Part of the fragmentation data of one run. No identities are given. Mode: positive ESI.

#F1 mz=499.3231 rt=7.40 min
499.324 100
497.341 5
261.263 4
146.097 3
379.323 3
257.248 2
485.440 2
175.134 2
165.161 2
199.106 2

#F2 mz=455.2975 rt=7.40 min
455.299 100
178.963 12
283.261 9
143.102 8
453.323 7
367.716 7
283.165 6
295.120 6
309.191 6
453.529 6

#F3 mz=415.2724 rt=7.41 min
283.263 100
415.274 54
282.311 12
95.049 11
355.277 11
312.280 10
235.240 9
265.162 9
373.720 9
138.135 9

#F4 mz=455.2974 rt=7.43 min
455.297 100
283.260 13
107.084 8
155.105 7
203.948 7
343.261 7
83.086 6
95.074 6
289.157 6
235.197 5

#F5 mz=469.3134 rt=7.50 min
469.312 100
283.264 12
187.056 10
466.525 7
450.717 4
421.358 3
289.282 3
182.792 3
263.092 3
338.887 2

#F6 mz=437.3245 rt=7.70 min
437.325 100
98.983 16
116.995 4
151.145 2
99.986 1
427.659 1
259.160 1
432.833 1
434.411 1
100.988 1

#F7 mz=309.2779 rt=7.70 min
309.282 100
171.833 11
111.115 10
109.102 8
182.162 8
270.283 7
240.907 7
107.085 6
304.862 6
97.100 5

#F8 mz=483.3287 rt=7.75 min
481.350 100
483.336 31
166.092 14
290.094 10
135.118 10
178.886 10
117.088 9
302.885 9
109.061 8
172.116 8

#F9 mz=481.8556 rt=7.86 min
311.294 100
267.264 12
227.198 10
312.298 10
480.301 9
144.075 9
133.080 8
173.155 8
479.341 8
171.137 7

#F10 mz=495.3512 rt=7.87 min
311.295 100
312.299 26
133.085 25
89.059 12
177.113 10
175.096 5
199.126 5
87.044 4
155.100 4
131.072 4

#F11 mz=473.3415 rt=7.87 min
311.294 100
312.293 25
171.139 15
133.084 14
227.201 10
89.060 9
471.327 9
470.356 8
177.112 7
265.164 5

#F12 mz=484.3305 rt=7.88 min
311.295 100
312.296 25
89.058 15
188.109 13
83.086 6
95.087 5
481.259 5
482.348 5
133.086 4
144.079 4

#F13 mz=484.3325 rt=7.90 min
311.294 100
312.296 28
267.272 10
89.059 9
481.346 7
482.358 6
313.310 5
81.032 5
90.065 5
177.112 5

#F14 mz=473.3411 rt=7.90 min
311.295 100
89.059 22
133.087 18
312.297 18
471.334 11
177.112 10
267.264 8
87.042 8
221.135 6
178.117 6

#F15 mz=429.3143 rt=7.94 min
311.296 100
133.085 32
312.298 25
427.308 17
311.250 14
95.085 13
109.129 13
113.135 10
171.137 10
397.262 10

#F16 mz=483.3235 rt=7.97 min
483.330 100
117.087 12
431.759 10
467.349 10
445.312 9
328.257 9
397.072 9
311.295 8
87.045 8
191.176 8

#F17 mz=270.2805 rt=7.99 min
270.279 100
85.101 14

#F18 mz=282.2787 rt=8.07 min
97.101 100
89.057 72
111.117 72
184.160 72
107.086 68
231.199 57
242.278 47
83.082 45
252.149 45
254.882 45

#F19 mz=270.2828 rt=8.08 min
270.280 100
84.080 21
95.086 11
85.103 9
268.299 7
83.082 7
253.253 6
209.152 6

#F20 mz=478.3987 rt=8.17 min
311.295 100
312.295 17
98.985 9
461.398 8
417.367 7
475.402 4
251.044 4
87.043 3
216.018 3
461.352 3

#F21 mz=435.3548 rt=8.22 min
98.984 100
267.175 13
433.286 5
433.311 5
212.977 5
98.963 4
116.991 4
107.074 3
214.976 3
221.152 3

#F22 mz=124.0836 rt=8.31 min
124.086 100
124.038 11
123.089 6
123.835 6

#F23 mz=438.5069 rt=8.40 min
438.505 100
98.983 29
278.151 11
324.330 9
267.179 9
211.171 8
436.492 8
186.225 7
436.230 7
116.998 6

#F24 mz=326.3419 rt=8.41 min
326.344 100
284.298 33
324.328 8
286.305 8
285.298 7
289.186 6
85.099 6
82.072 4
98.985 4
284.210 4

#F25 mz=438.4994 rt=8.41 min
98.983 100
220.215 21
313.142 14
378.131 14
100.988 14
116.989 14
205.106 14
227.209 14
173.990 12
255.235 12

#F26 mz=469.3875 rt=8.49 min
469.387 100
466.535 57
467.534 28
467.335 25
467.372 11
241.082 7
101.068 6
432.426 6
283.156 6
426.947 6

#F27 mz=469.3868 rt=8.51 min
469.385 100
466.536 19
467.543 11
467.341 6
433.185 5
133.086 3
100.120 3
266.837 3
407.241 3
466.228 3

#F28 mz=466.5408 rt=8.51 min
466.535 100
225.038 15
91.984 11
270.322 11
175.045 10
356.056 10
447.376 9
226.040 8
291.341 8
432.417 8

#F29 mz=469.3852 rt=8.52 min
469.389 100
466.537 61
467.342 30
467.540 23
393.220 10
299.256 7
466.387 7
229.007 6
214.243 6
303.100 5

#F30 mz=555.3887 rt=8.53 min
555.390 100
89.063 12
175.134 11
227.200 11
87.047 10
111.118 9
119.084 9
283.263 9
402.282 9
135.116 7

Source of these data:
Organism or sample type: Homo sapiens
Instrument: maXis
Preparation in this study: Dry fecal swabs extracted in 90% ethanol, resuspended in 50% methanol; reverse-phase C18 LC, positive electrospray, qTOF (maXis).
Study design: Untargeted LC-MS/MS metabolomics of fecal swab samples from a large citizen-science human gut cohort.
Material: feces
Clinical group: unhealthy (not otherwise specified)
Extract: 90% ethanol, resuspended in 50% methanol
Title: AmericanGut3K dataset
